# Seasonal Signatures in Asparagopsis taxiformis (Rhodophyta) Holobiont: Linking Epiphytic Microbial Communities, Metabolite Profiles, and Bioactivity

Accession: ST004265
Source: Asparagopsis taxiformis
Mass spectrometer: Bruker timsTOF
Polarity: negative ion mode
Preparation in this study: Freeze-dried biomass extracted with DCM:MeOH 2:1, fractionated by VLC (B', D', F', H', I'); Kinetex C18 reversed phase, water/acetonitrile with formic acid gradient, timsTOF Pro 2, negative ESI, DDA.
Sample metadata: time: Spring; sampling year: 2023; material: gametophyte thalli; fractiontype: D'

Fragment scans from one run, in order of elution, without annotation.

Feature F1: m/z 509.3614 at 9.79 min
126.9053 999
433.2738 650

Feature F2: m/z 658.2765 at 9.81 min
126.9050 999
284.2588 427

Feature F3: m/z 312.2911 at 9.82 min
126.9033 999

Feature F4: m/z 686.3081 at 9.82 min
101.0622 153
126.9053 150
312.2902 749
456.2742 153
496.2811 263
516.2887 220
641.5704 999
642.5853 146

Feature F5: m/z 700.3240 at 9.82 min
126.9039 64
305.0039 59
312.2903 999
313.2910 186
426.2776 43
456.2691 50
476.2758 149
477.2786 55
496.2797 126
497.2850 46
516.2902 142
517.2861 42
641.5722 524
642.5757 270

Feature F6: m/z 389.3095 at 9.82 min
329.2882 999

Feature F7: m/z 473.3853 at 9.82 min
457.3566 175
473.3865 999

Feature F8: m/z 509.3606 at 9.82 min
493.2583 999

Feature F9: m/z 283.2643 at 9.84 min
282.2530 62
283.2655 999

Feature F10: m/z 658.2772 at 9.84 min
126.9037 999
285.2635 512

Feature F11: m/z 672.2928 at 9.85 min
116.9292 171
282.2761 95
284.2584 999
285.2608 136
339.3244 169
428.2429 136
468.2469 255
488.2547 128
611.3336 89

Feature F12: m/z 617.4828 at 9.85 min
126.9057 166
283.2626 301
284.2682 343
363.1840 999
364.1844 318
472.8914 110
531.3715 785
532.3752 256
537.3671 107
601.4319 236
601.4527 563
602.4498 217
617.4785 180
